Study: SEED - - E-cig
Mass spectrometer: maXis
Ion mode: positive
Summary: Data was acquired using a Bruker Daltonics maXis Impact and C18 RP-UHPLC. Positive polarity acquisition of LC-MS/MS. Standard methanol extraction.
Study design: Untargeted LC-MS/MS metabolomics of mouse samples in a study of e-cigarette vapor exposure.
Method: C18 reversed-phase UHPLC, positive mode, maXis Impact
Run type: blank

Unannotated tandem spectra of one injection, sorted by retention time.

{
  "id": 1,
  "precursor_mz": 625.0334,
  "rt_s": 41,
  "masses": [622.0289, 623.0320, 540.0057, 477.9899, 558.0169, 393.9705, 475.9934, 455.9872],
  "heights": [999, 204, 122, 46, 42, 26, 25, 21]
}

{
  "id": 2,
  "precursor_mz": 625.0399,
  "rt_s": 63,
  "masses": [622.0294, 623.0324, 540.0072, 477.9904, 558.0170, 475.9949, 393.9703, 455.9881],
  "heights": [999, 215, 115, 50, 41, 31, 26, 21]
}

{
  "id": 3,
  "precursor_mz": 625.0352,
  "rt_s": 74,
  "masses": [622.0289, 623.0316, 540.0052, 477.9895, 558.0168, 475.9929, 393.9714, 455.9872],
  "heights": [999, 202, 114, 48, 44, 26, 25, 22]
}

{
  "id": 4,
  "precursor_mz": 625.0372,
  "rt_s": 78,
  "masses": [622.0291, 623.0320, 540.0065, 477.9885, 558.0168, 475.9956, 393.9700, 455.9883],
  "heights": [999, 216, 122, 48, 41, 26, 25, 23]
}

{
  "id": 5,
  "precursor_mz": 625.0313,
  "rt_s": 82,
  "masses": [622.0288, 623.0315, 540.0056, 477.9884, 558.0166, 393.9713, 475.9923, 455.9881],
  "heights": [999, 212, 124, 46, 40, 25, 25, 22]
}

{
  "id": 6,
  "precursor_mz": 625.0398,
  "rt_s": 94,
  "masses": [622.0290, 623.0323, 540.0059, 477.9892, 558.0153, 475.9937, 393.9709, 455.9868],
  "heights": [999, 210, 120, 48, 43, 30, 27, 27]
}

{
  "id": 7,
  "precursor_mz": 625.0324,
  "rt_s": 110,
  "masses": [622.0291, 623.0322, 540.0064, 477.9907, 558.0174, 475.9944, 393.9706, 455.9870, 541.0088],
  "heights": [999, 215, 127, 48, 43, 31, 25, 22, 20]
}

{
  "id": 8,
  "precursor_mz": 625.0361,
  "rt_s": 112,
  "masses": [622.0291, 623.0327, 540.0060, 477.9890, 558.0172, 475.9933, 455.9867, 393.9706],
  "heights": [999, 215, 113, 50, 37, 24, 22, 22]
}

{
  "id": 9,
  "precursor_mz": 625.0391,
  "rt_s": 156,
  "masses": [622.0288, 623.0319, 540.0054, 477.9890, 558.0148, 475.9929, 393.9698, 541.0086],
  "heights": [999, 205, 116, 44, 40, 25, 22, 22]
}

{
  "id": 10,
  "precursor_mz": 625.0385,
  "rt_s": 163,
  "masses": [622.0291, 623.0320, 540.0058, 558.0168, 477.9895, 393.9710, 475.9940],
  "heights": [999, 211, 107, 43, 41, 22, 22]
}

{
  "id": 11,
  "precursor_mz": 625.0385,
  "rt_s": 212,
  "masses": [622.0288, 623.0313, 540.0062, 477.9894, 558.0157, 475.9932, 393.9703, 455.9883],
  "heights": [999, 207, 112, 44, 42, 27, 26, 23]
}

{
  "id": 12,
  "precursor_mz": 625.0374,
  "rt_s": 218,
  "masses": [622.0287, 623.0315, 540.0055, 477.9897, 558.0170, 475.9939, 393.9693, 455.9865],
  "heights": [999, 215, 119, 48, 41, 27, 22, 21]
}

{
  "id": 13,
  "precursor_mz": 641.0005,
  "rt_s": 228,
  "masses": [333.0629, 602.0211, 334.0658, 517.9982, 603.0284, 385.0454, 582.0145],
  "heights": [999, 191, 93, 52, 51, 48, 40]
}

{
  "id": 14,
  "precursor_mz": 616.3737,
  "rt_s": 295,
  "masses": [540.0057, 133.0862, 89.0597, 124.0811, 102.0670, 477.9888, 558.0172, 177.1107, 476.0019, 80.0538, 455.9845, 166.0940, 146.0950, 415.9762, 58.0432, 413.9813, 269.9343, 393.9710, 210.1178],
  "heights": [999, 827, 746, 675, 540, 510, 459, 444, 304, 243, 236, 206, 201, 196, 192, 189, 142, 133, 130]
}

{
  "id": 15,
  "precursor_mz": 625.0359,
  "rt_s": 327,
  "masses": [622.0284, 623.0321, 540.0057, 558.0161, 477.9882, 475.9927, 393.9706, 455.9873],
  "heights": [999, 213, 120, 44, 41, 24, 24, 22]
}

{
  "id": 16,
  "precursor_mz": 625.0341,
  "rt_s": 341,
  "masses": [622.0291, 623.0318, 540.0063, 477.9899, 558.0157, 393.9701, 475.9941, 455.9866],
  "heights": [999, 204, 126, 50, 46, 29, 28, 27]
}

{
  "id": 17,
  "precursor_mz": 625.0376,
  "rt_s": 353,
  "masses": [622.0289, 623.0317, 540.0060, 477.9891, 558.0166, 393.9691, 475.9936, 455.9859],
  "heights": [999, 212, 120, 46, 43, 27, 24, 21]
}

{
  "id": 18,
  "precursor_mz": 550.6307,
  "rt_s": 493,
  "masses": [550.6268, 478.3293, 331.2222],
  "heights": [999, 61, 50]
}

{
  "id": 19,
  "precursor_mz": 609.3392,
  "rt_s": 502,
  "masses": [609.3414, 608.3237],
  "heights": [999, 43]
}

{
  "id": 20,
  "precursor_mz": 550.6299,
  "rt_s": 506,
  "masses": [550.6285, 355.0716, 299.0660, 223.0637, 225.0434, 285.0070, 371.0977, 281.0547, 356.0749, 266.9961, 331.2124, 303.0206, 286.0092],
  "heights": [999, 240, 210, 172, 96, 96, 57, 53, 43, 40, 38, 32, 29]
}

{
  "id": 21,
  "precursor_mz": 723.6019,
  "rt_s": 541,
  "masses": [723.6017, 184.0728, 551.5054, 552.5072, 185.0775, 720.5945, 553.5110],
  "heights": [999, 91, 36, 14, 9, 8, 7]
}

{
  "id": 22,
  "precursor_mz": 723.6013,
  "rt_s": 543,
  "masses": [723.6035, 184.0734, 551.5050, 552.5039, 313.2722, 720.5833, 185.0742, 721.5981, 239.2362],
  "heights": [999, 884, 471, 137, 85, 58, 53, 38, 32]
}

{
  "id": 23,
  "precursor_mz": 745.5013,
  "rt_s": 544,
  "masses": [184.0733, 195.0019, 577.5202, 745.5058, 551.5079, 578.5159, 339.2910, 185.0726, 239.2340, 552.5092],
  "heights": [999, 706, 250, 167, 124, 79, 50, 45, 34, 34]
}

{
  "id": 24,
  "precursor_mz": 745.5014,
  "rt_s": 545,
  "masses": [184.0741, 195.0031, 577.5168, 551.5026, 745.5011, 239.2345, 552.5071, 578.5207, 489.2671, 575.5026, 573.4894, 190.9051],
  "heights": [999, 548, 269, 221, 163, 56, 49, 45, 44, 42, 41, 39]
}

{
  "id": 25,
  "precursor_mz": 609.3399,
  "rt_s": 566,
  "masses": [609.3393, 607.3239],
  "heights": [999, 59]
}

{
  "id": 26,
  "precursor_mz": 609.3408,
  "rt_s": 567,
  "masses": [609.3401, 607.3254, 284.8144],
  "heights": [999, 53, 16]
}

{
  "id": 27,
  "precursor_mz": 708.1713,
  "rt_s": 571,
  "masses": [708.1713, 184.0734, 357.0668, 224.0644, 358.0791, 285.0100, 381.3895, 673.6578, 301.0615],
  "heights": [999, 224, 132, 121, 120, 103, 95, 80, 73]
}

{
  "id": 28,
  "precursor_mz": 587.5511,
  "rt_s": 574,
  "masses": [587.5521, 177.1264, 207.1032, 558.0133, 263.1597],
  "heights": [999, 245, 78, 57, 54]
}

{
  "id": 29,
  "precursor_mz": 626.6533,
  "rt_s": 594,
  "masses": [623.0333, 624.0331, 541.0123, 559.0187, 542.0174, 478.9914, 625.0363, 456.9957, 190.9027, 540.0094, 477.0060, 291.9300, 393.9755, 457.9819, 622.0360, 623.2975, 477.9972, 331.9474],
  "heights": [999, 774, 119, 91, 79, 66, 56, 48, 47, 46, 46, 37, 34, 33, 33, 27, 27, 26]
}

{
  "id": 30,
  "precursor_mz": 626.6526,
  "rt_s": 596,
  "masses": [623.0313, 624.0331, 625.0339, 541.0116, 559.0219, 190.8991, 622.0323, 478.9921, 540.0101, 542.0047, 415.9754, 289.9434, 477.9922, 393.9722, 476.9989, 456.9903, 330.9622, 290.9243, 395.9748, 414.9792, 558.0248],
  "heights": [999, 619, 105, 89, 87, 70, 63, 61, 53, 53, 51, 47, 43, 37, 36, 31, 31, 30, 29, 27, 25]
}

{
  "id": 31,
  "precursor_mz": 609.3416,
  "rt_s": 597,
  "masses": [609.3394, 607.3210],
  "heights": [999, 45]
}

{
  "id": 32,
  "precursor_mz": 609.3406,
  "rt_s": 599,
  "masses": [609.3402, 607.3232],
  "heights": [999, 57]
}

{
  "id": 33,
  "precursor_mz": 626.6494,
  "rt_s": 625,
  "masses": [623.0322, 624.0363, 541.0028, 625.0325, 190.9032, 478.9872, 477.9884, 540.0062, 622.0292, 542.0208, 415.9771, 393.9701, 456.9844, 475.9906, 395.9696, 479.9972, 291.9383, 476.9991],
  "heights": [999, 742, 145, 106, 86, 70, 64, 59, 45, 38, 36, 35, 32, 32, 31, 29, 29, 28]
}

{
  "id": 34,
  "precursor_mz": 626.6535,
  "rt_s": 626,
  "masses": [623.0322, 624.0341, 190.9015, 541.0092, 625.0312, 541.9984, 622.0262, 477.9916, 415.9791, 478.9889, 540.0126, 416.9704, 475.9833, 560.0244, 289.9414, 559.0196, 287.9474],
  "heights": [999, 717, 218, 132, 89, 81, 67, 61, 43, 43, 42, 38, 37, 37, 36, 35, 35]
}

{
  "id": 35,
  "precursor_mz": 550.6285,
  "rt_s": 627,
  "masses": [550.6293, 548.0465, 298.3479],
  "heights": [999, 42, 34]
}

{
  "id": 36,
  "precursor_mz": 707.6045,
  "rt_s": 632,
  "masses": [707.6079, 190.9024, 705.5871],
  "heights": [999, 73, 21]
}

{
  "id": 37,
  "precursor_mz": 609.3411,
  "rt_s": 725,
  "masses": [609.3409, 200.9533, 158.9636, 607.3257, 226.9519, 283.2638, 336.9254, 216.9216],
  "heights": [999, 220, 55, 52, 41, 35, 34, 29]
}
